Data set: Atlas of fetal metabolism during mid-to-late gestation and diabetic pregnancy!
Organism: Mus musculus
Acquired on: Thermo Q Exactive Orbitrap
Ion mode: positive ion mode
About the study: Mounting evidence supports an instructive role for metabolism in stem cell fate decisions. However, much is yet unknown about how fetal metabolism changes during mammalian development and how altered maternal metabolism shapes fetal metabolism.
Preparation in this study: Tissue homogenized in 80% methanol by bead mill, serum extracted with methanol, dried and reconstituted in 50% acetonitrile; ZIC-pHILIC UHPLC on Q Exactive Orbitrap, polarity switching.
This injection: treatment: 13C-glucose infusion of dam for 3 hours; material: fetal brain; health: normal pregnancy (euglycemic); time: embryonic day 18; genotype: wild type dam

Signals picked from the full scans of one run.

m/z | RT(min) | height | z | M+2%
635.0958 | 8.61 | 3.6e4 | - | -
382.1321 | 8.61 | 2.8e4 | - | -
214.0133 | 8.61 | 2.7e4 | - | -
732.0498 | 8.61 | 2.7e4 | - | -
272.0862 | 8.61 | 2.5e4 | - | -
432.0474 | 8.61 | 2.3e4 | - | -
184.1015 | 8.66 | 1.9e5 | - | -
142.0454 | 8.66 | 1.8e5 | - | -
241.0474 | 8.66 | 1.8e5 | - | -
212.1299 | 8.66 | 1.3e5 | - | -
851.0887 | 8.66 | 1.1e5 | 1 | -
142.0184 | 8.66 | 5.0e4 | - | -
245.0408 | 8.66 | 4.4e4 | - | -
142.0020 | 8.66 | 4.3e4 | - | -
142.0375 | 8.66 | 4.2e4 | - | -
142.0145 | 8.66 | 4.1e4 | - | -
327.0063 | 8.66 | 3.6e4 | - | -
283.2808 | 8.66 | 3.3e4 | - | -
156.0542 | 8.66 | 3.0e4 | - | -
309.1639 | 8.66 | 2.4e4 | - | -
385.0568 | 8.66 | 2.2e4 | - | -
284.0779 | 8.66 | 1.6e4 | - | -
270.1466 | 8.66 | 1.5e4 | - | -
215.1629 | 8.66 | 1.5e4 | - | -
439.2079 | 8.66 | 1.4e4 | - | -
192.0020 | 8.66 | 1.4e4 | - | -
220.0024 | 8.72 | 1.3e5 | - | -
143.0228 | 8.72 | 8.1e4 | - | -
157.0730 | 8.72 | 4.1e4 | - | -
449.1075 | 8.72 | 3.2e4 | - | -
382.0656 | 8.72 | 2.8e4 | - | -
335.1015 | 8.72 | 1.9e4 | - | -
191.1380 | 8.72 | 1.9e4 | - | -
156.1004 | 8.72 | 1.7e4 | - | -
278.0969 | 8.72 | 1.7e4 | - | -
217.0808 | 8.72 | 1.6e4 | - | -
262.1494 | 8.72 | 1.5e4 | - | -
141.9816 | 8.77 | 1.8e5 | - | -
847.1174 | 8.77 | 1.4e5 | - | -
142.0712 | 8.77 | 1.4e5 | - | -
446.0440 | 8.77 | 1.2e5 | - | -
110.0710 | 8.77 | 1.2e5 | - | -
212.0133 | 8.77 | 8.5e4 | - | -
343.0101 | 8.77 | 7.7e4 | - | -
212.1762 | 8.77 | 7.4e4 | - | -
142.0331 | 8.77 | 7.3e4 | - | -
466.0181 | 8.77 | 6.9e4 | - | -
646.5803 | 8.77 | 6.9e4 | - | -
587.0646 | 8.77 | 6.8e4 | - | -
319.1591 | 8.77 | 6.4e4 | - | -
576.0717 | 8.77 | 5.7e4 | - | -
494.1304 | 8.77 | 5.4e4 | - | -
146.1643 | 8.77 | 4.6e4 | - | -
728.0804 | 8.77 | 4.5e4 | - | -
607.0369 | 8.77 | 3.5e4 | - | -
205.0213 | 8.77 | 3.1e4 | - | -
245.0883 | 8.77 | 3.0e4 | - | -
312.1299 | 8.77 | 2.7e4 | - | -
246.0476 | 8.77 | 2.7e4 | - | -
142.0499 | 8.77 | 2.5e4 | - | -
262.0249 | 8.77 | 2.4e4 | - | -
431.0888 | 8.77 | 2.4e4 | - | -
284.0405 | 8.77 | 1.6e4 | - | -
305.0255 | 8.82 | 1.9e5 | - | -
212.1266 | 8.82 | 1.9e5 | - | -
142.0064 | 8.82 | 1.7e5 | - | -
349.0523 | 8.82 | 1.1e5 | - | -
232.1391 | 8.82 | 5.5e4 | - | -
271.1035 | 8.82 | 5.3e4 | - | -
205.0338 | 8.82 | 5.1e4 | - | -
219.1327 | 8.82 | 4.7e4 | - | -
290.1440 | 8.82 | 4.4e4 | - | -
304.1596 | 8.82 | 4.2e4 | - | -
409.1193 | 8.82 | 3.7e4 | - | -
179.9813 | 8.82 | 2.8e4 | - | -
364.0914 | 8.82 | 2.8e4 | - | -
156.0969 | 8.82 | 2.7e4 | - | -
209.0581 | 8.82 | 2.7e4 | - | -
468.1189 | 8.82 | 2.5e4 | - | -
204.1332 | 8.82 | 2.3e4 | - | -
137.0450 | 8.82 | 2.0e4 | - | -
156.0693 | 8.82 | 1.9e4 | - | -
354.2829 | 8.82 | 1.4e4 | - | -
233.1483 | 8.88 | 9.1e4 | - | -
188.1748 | 8.88 | 9.1e4 | - | -
247.1387 | 8.88 | 6.5e4 | - | -
262.1379 | 8.88 | 3.1e4 | - | -
559.1546 | 8.88 | 2.6e4 | - | -
490.0701 | 8.88 | 2.6e4 | - | -
305.1070 | 8.88 | 2.6e4 | - | -
156.0562 | 8.88 | 1.6e4 | - | -
335.0715 | 8.93 | 1.4e5 | - | -
277.0948 | 8.93 | 4.4e4 | - | -
465.0752 | 8.93 | 4.4e4 | - | -
545.9836 | 8.93 | 3.6e4 | - | -
403.0015 | 8.93 | 2.8e4 | - | -
235.1678 | 8.93 | 1.9e4 | - | -
233.1118 | 8.98 | 1.1e5 | - | -
639.1208 | 8.98 | 8.1e4 | - | -
221.0756 | 8.98 | 7.9e4 | - | -
248.0862 | 8.98 | 6.9e4 | - | -
522.1999 | 8.98 | 6.4e4 | 1 | -
422.9759 | 8.98 | 6.0e4 | - | -
543.0720 | 8.98 | 5.6e4 | - | -
212.0081 | 8.98 | 4.1e4 | - | -
502.9412 | 8.98 | 3.6e4 | - | -
380.1559 | 8.98 | 3.2e4 | - | -
476.0899 | 8.98 | 3.2e4 | - | -
291.1104 | 8.98 | 2.3e4 | - | -
136.0962 | 8.98 | 1.8e4 | - | -
646.1903 | 8.98 | 1.8e4 | - | -
152.0730 | 8.98 | 1.7e4 | - | -
89.0710 | 8.98 | 1.6e4 | - | -
84.0437 | 8.98 | 1.6e4 | - | -
238.1787 | 8.98 | 1.5e4 | - | -
205.0808 | 9.03 | 1.5e5 | - | -
133.0602 | 9.03 | 7.1e4 | - | -
184.0060 | 9.03 | 5.2e4 | - | -
88.1122 | 9.03 | 4.9e4 | - | -
228.1219 | 9.03 | 4.8e4 | - | -
158.0804 | 9.03 | 4.2e4 | - | -
184.0844 | 9.03 | 3.7e4 | - | -
308.0296 | 9.03 | 3.5e4 | - | -
308.1042 | 9.03 | 3.5e4 | - | -
705.7918 | 9.03 | 3.1e4 | - | -
261.9835 | 9.03 | 2.9e4 | - | -
122.0808 | 9.03 | 2.9e4 | - | -
329.1546 | 9.03 | 2.5e4 | - | -
729.1006 | 9.03 | 2.3e4 | - | -
247.0465 | 9.03 | 2.0e4 | - | -
203.0391 | 9.03 | 2.0e4 | - | -
212.0311 | 9.03 | 2.0e4 | - | -
173.0912 | 9.03 | 1.8e4 | - | -
233.0576 | 9.03 | 1.8e4 | - | -
76.0211 | 9.03 | 1.8e4 | - | -
104.0591 | 9.03 | 1.7e4 | - | -
588.0832 | 9.08 | 1.5e5 | 1 | -
285.1192 | 9.08 | 1.2e5 | - | -
194.1166 | 9.08 | 1.2e5 | - | -
389.1293 | 9.08 | 1.0e5 | - | -
706.0792 | 9.08 | 8.8e4 | - | -
212.0120 | 9.08 | 7.8e4 | - | -
203.0840 | 9.08 | 6.8e4 | - | -
203.0415 | 9.08 | 6.3e4 | - | -
562.1512 | 9.08 | 5.8e4 | - | -
706.3656 | 9.08 | 5.5e4 | - | -
203.0615 | 9.08 | 5.2e4 | - | -
299.9682 | 9.08 | 4.7e4 | - | -
333.0844 | 9.08 | 4.5e4 | - | -
132.1013 | 9.08 | 4.5e4 | - | -
457.9230 | 9.08 | 4.4e4 | - | -
705.9361 | 9.08 | 4.4e4 | - | -
207.0045 | 9.08 | 4.2e4 | - | -
112.0503 | 9.08 | 4.0e4 | - | -
459.8996 | 9.08 | 4.0e4 | - | -
330.0723 | 9.08 | 4.0e4 | - | -
109.0282 | 9.08 | 3.5e4 | - | -
469.0470 | 9.08 | 3.4e4 | - | -
545.0411 | 9.08 | 3.0e4 | - | -
686.0588 | 9.08 | 2.9e4 | - | -
216.0619 | 9.08 | 2.6e4 | - | -
166.0855 | 9.08 | 2.3e4 | - | -
408.0734 | 9.08 | 2.3e4 | - | -
166.1066 | 9.08 | 2.3e4 | - | -
190.1176 | 9.08 | 2.3e4 | - | -
301.0687 | 9.08 | 2.3e4 | - | -
246.1322 | 9.08 | 2.2e4 | - | -
116.0104 | 9.08 | 2.1e4 | - | -
211.8476 | 9.08 | 2.0e4 | - | -
182.0804 | 9.08 | 1.8e4 | - | -
150.0753 | 9.08 | 1.7e4 | - | -
198.1114 | 9.08 | 1.7e4 | - | -
346.0386 | 9.08 | 1.6e4 | - | -
481.0774 | 9.08 | 1.5e4 | - | -
134.0442 | 9.13 | 1.4e5 | - | -
618.1956 | 9.13 | 1.1e5 | - | -
98.9842 | 9.13 | 7.1e4 | - | -
386.1441 | 9.13 | 5.9e4 | - | -
379.9338 | 9.13 | 5.5e4 | - | -
181.0697 | 9.13 | 4.8e4 | - | -
256.9263 | 9.13 | 4.8e4 | - | -
176.9606 | 9.13 | 4.5e4 | - | -
617.6944 | 9.13 | 4.3e4 | - | -
414.8816 | 9.13 | 4.2e4 | - | -
279.6844 | 9.13 | 4.0e4 | - | -
246.0351 | 9.13 | 3.8e4 | - | -
304.0581 | 9.13 | 3.3e4 | - | -
308.1506 | 9.13 | 3.0e4 | - | -
285.0916 | 9.13 | 3.0e4 | - | -
276.0727 | 9.13 | 2.9e4 | - | -
424.0356 | 9.13 | 2.9e4 | - | -
179.0476 | 9.13 | 2.9e4 | - | -
405.0632 | 9.13 | 2.8e4 | - | -
168.0681 | 9.13 | 2.7e4 | - | -
308.0335 | 9.13 | 2.7e4 | - | -
391.0993 | 9.13 | 2.4e4 | - | -
309.0134 | 9.13 | 2.4e4 | - | -
336.8920 | 9.13 | 2.4e4 | - | -
512.9451 | 9.13 | 2.4e4 | - | -
210.0600 | 9.13 | 2.2e4 | - | -
706.6513 | 9.13 | 2.2e4 | - | -
110.0791 | 9.13 | 1.9e4 | - | -
136.0509 | 9.13 | 1.9e4 | - | -
353.9186 | 9.13 | 1.8e4 | - | -
221.0619 | 9.13 | 1.6e4 | - | -
394.1871 | 9.13 | 1.4e4 | - | -
213.0930 | 9.18 | 1.0e5 | - | -
282.0988 | 9.18 | 9.6e4 | - | -
617.8198 | 9.18 | 8.4e4 | 2 | -
212.1149 | 9.18 | 8.4e4 | - | -
109.0758 | 9.18 | 8.3e4 | - | -
264.0456 | 9.18 | 8.1e4 | - | -
432.0640 | 9.18 | 6.9e4 | - | -
267.0554 | 9.18 | 6.1e4 | - | -
212.0710 | 9.18 | 6.0e4 | - | -
706.2225 | 9.18 | 5.6e4 | - | -
212.0766 | 9.18 | 4.8e4 | - | -
160.0960 | 9.18 | 4.2e4 | - | -
706.5083 | 9.18 | 3.7e4 | - | -
433.0674 | 9.18 | 3.6e4 | - | -
286.0272 | 9.18 | 3.3e4 | - | -
249.0452 | 9.18 | 3.3e4 | - | -
329.0028 | 9.18 | 3.1e4 | - | -
244.1165 | 9.18 | 3.0e4 | - | -
265.0490 | 9.18 | 2.8e4 | - | -
309.1638 | 9.18 | 2.7e4 | - | -
287.0312 | 9.18 | 2.5e4 | - | -
298.9912 | 9.18 | 2.5e4 | - | -
152.0698 | 9.18 | 2.4e4 | - | -
247.0386 | 9.18 | 2.4e4 | - | -
193.1325 | 9.18 | 2.1e4 | - | -
150.0576 | 9.18 | 2.0e4 | - | -
255.0251 | 9.18 | 2.0e4 | - | -
171.0871 | 9.18 | 2.0e4 | - | -
358.8740 | 9.18 | 1.9e4 | - | -
311.0984 | 9.18 | 1.8e4 | - | -
432.2354 | 9.18 | 1.8e4 | - | -
227.2216 | 9.18 | 1.8e4 | - | -
414.9686 | 9.18 | 1.5e4 | - | -
208.1899 | 9.18 | 1.4e4 | - | -
617.9455 | 9.23 | 1.2e5 | - | -
353.1320 | 9.23 | 1.2e5 | 1 | -
219.0041 | 9.23 | 1.1e5 | - | -
313.0274 | 9.23 | 1.1e5 | - | -
274.0386 | 9.23 | 9.1e4 | - | -
275.0421 | 9.23 | 8.2e4 | - | -
308.0736 | 9.23 | 7.5e4 | - | -
237.0145 | 9.23 | 7.3e4 | - | -
276.0455 | 9.23 | 6.6e4 | - | -
291.0457 | 9.23 | 6.5e4 | - | -
314.0309 | 9.23 | 5.2e4 | - | -
212.0515 | 9.23 | 4.9e4 | - | -
277.0488 | 9.23 | 4.4e4 | - | -
212.1206 | 9.23 | 4.3e4 | - | -
290.0621 | 9.23 | 4.0e4 | - | -
618.4463 | 9.23 | 3.6e4 | - | -
315.0343 | 9.23 | 3.6e4 | - | -
220.0073 | 9.23 | 3.5e4 | - | -
398.9916 | 9.23 | 3.1e4 | - | -
238.0178 | 9.23 | 3.0e4 | - | -
289.0369 | 9.23 | 2.9e4 | - | -
484.1134 | 9.23 | 2.9e4 | - | -
239.0210 | 9.23 | 2.7e4 | - | -
316.0380 | 9.23 | 2.7e4 | - | -
292.0492 | 9.23 | 2.6e4 | - | -
284.0817 | 9.23 | 2.5e4 | - | -
496.9678 | 9.23 | 2.5e4 | - | -
260.0427 | 9.23 | 2.1e4 | - | -
332.0516 | 9.23 | 2.1e4 | - | -
218.1234 | 9.23 | 2.0e4 | - | -
223.0176 | 9.23 | 1.9e4 | - | -
278.0527 | 9.23 | 1.9e4 | - | -
212.3406 | 9.23 | 1.8e4 | - | -
332.1835 | 9.23 | 1.7e4 | - | -
260.1953 | 9.23 | 1.6e4 | - | -
284.1321 | 9.23 | 1.5e4 | - | -
184.0936 | 9.23 | 1.4e4 | - | -
170.1279 | 9.23 | 1.2e4 | - | -
185.1163 | 9.23 | 1.2e4 | - | -
618.0705 | 9.29 | 1.5e5 | - | -
303.0456 | 9.29 | 7.1e4 | - | -
346.1228 | 9.29 | 3.8e4 | - | -
321.0562 | 9.29 | 3.3e4 | - | -
347.1651 | 9.29 | 3.2e4 | - | -
278.9080 | 9.29 | 2.4e4 | - | -
618.5717 | 9.29 | 2.4e4 | - | -
343.0377 | 9.29 | 2.3e4 | - | -
301.0149 | 9.29 | 1.5e4 | - | -
231.0098 | 9.34 | 1.4e5 | - | -
226.0546 | 9.34 | 7.5e4 | - | -
261.1191 | 9.34 | 3.7e4 | - | -
294.1384 | 9.34 | 3.3e4 | - | -
246.9837 | 9.34 | 2.9e4 | - | -
161.1276 | 9.34 | 2.8e4 | - | -
586.0921 | 9.39 | 1.3e5 | - | -
590.1057 | 9.39 | 8.9e4 | - | -
589.0410 | 9.39 | 5.4e4 | - | -
205.1174 | 9.39 | 5.2e4 | - | -
319.1592 | 9.39 | 3.2e4 | - | -
333.0575 | 9.39 | 3.0e4 | - | -
240.9238 | 9.39 | 2.9e4 | - | -
198.0266 | 9.39 | 2.7e4 | - | -
665.0352 | 9.39 | 2.6e4 | - | -
502.9834 | 9.39 | 2.3e4 | - | -
708.0772 | 9.39 | 2.2e4 | - | -
591.0472 | 9.39 | 1.8e4 | - | -
145.1329 | 9.39 | 1.8e4 | - | -
198.9423 | 9.39 | 1.6e4 | - | -
337.1696 | 9.39 | 1.4e4 | - | -
139.0496 | 9.39 | 1.4e4 | - | -
587.0954 | 9.45 | 1.3e5 | 1 | 28
289.1126 | 9.45 | 2.2e4 | - | -
681.0660 | 9.45 | 1.8e4 | - | -
689.2070 | 9.45 | 1.4e4 | - | -
225.1221 | 9.45 | 1.1e4 | - | -
212.0611 | 9.50 | 1.8e5 | 1 | -
621.1904 | 9.50 | 1.1e5 | - | -
684.2520 | 9.50 | 8.5e4 | 1 | -
725.9218 | 9.50 | 3.2e4 | - | -
596.0579 | 9.50 | 2.5e4 | - | -
366.0941 | 9.50 | 2.1e4 | - | -
243.1361 | 9.50 | 1.6e4 | - | -
95.0604 | 9.50 | 1.2e4 | - | -
270.1797 | 9.50 | 1.1e4 | - | -
260.0515 | 9.55 | 1.0e5 | - | -
627.9451 | 9.55 | 7.6e4 | 1 | 19
529.9845 | 9.55 | 6.8e4 | - | -
621.0649 | 9.55 | 6.4e4 | - | -
426.9890 | 9.55 | 4.3e4 | - | -
180.0435 | 9.55 | 4.2e4 | - | -
538.0803 | 9.55 | 3.5e4 | - | -
649.0184 | 9.55 | 3.3e4 | - | -
386.0447 | 9.55 | 2.8e4 | - | -
595.9327 | 9.55 | 2.7e4 | - | -
605.9761 | 9.55 | 2.6e4 | - | -
152.0556 | 9.55 | 2.5e4 | - | -
596.1832 | 9.55 | 2.5e4 | - | -
911.9993 | 9.55 | 2.2e4 | - | -
97.0277 | 9.55 | 1.5e4 | - | -
525.0267 | 9.60 | 1.8e5 | 1 | -
621.3154 | 9.60 | 1.7e5 | - | -
710.0742 | 9.60 | 1.7e5 | - | -
710.2173 | 9.60 | 1.5e5 | - | -
709.7879 | 9.60 | 1.4e5 | - | -
621.5658 | 9.60 | 1.3e5 | - | -
139.0172 | 9.60 | 1.2e5 | - | -
256.1640 | 9.60 | 1.2e5 | 1 | -
215.0930 | 9.60 | 9.0e4 | - | -
710.3607 | 9.60 | 8.7e4 | - | -
709.6447 | 9.60 | 7.9e4 | 1 | -
546.9960 | 9.60 | 6.4e4 | 1 | 21
828.2527 | 9.60 | 3.8e4 | - | -
143.0808 | 9.60 | 2.0e4 | - | -
589.0059 | 9.60 | 1.4e4 | - | -
118.0682 | 9.60 | 1.3e4 | - | -
264.1579 | 9.60 | 1.2e4 | - | -
621.4410 | 9.66 | 1.7e5 | - | -
212.0578 | 9.66 | 1.6e5 | 1 | -
284.0819 | 9.66 | 9.1e4 | - | -
621.6917 | 9.66 | 7.2e4 | - | -
212.0803 | 9.66 | 6.5e4 | - | -
768.0286 | 9.66 | 6.5e4 | - | -
710.5038 | 9.66 | 6.3e4 | - | -
621.8166 | 9.66 | 5.6e4 | - | -
264.0458 | 9.66 | 5.6e4 | - | -
828.0851 | 9.66 | 5.5e4 | - | -
383.2152 | 9.66 | 4.8e4 | 1 | -
267.0553 | 9.66 | 4.7e4 | - | -
282.0754 | 9.66 | 4.5e4 | - | -
244.0283 | 9.66 | 4.4e4 | - | -
207.0045 | 9.66 | 4.1e4 | - | -
364.0979 | 9.66 | 3.5e4 | - | -
472.1224 | 9.66 | 3.4e4 | - | -
586.9730 | 9.66 | 3.2e4 | - | -
228.0248 | 9.66 | 3.1e4 | - | -
231.0349 | 9.66 | 2.9e4 | - | -
246.0351 | 9.66 | 2.9e4 | - | -
750.0653 | 9.66 | 2.9e4 | - | -
423.1804 | 9.66 | 2.8e4 | - | -
417.1591 | 9.66 | 2.5e4 | - | -
422.1738 | 9.66 | 2.0e4 | - | -
468.0027 | 9.66 | 1.9e4 | - | -
274.0128 | 9.66 | 1.6e4 | - | -
567.9667 | 9.66 | 1.6e4 | - | -
174.1269 | 9.66 | 1.4e4 | - | -
186.1115 | 9.66 | 1.0e4 | - | -
281.0720 | 9.71 | 9.5e4 | - | -
262.1379 | 9.71 | 6.0e4 | - | -
521.0638 | 9.71 | 4.9e4 | - | -
127.0385 | 9.71 | 3.9e4 | - | -
551.9493 | 9.71 | 3.5e4 | - | -
484.2737 | 9.71 | 3.4e4 | - | -
790.0031 | 9.71 | 3.3e4 | - | -
503.1007 | 9.71 | 2.9e4 | - | -
245.0319 | 9.71 | 2.7e4 | - | -
145.0964 | 9.71 | 2.4e4 | - | -
828.5859 | 9.71 | 2.4e4 | - | -
304.0775 | 9.71 | 2.1e4 | - | -
649.9261 | 9.71 | 1.9e4 | - | -
286.0270 | 9.71 | 1.9e4 | - | -
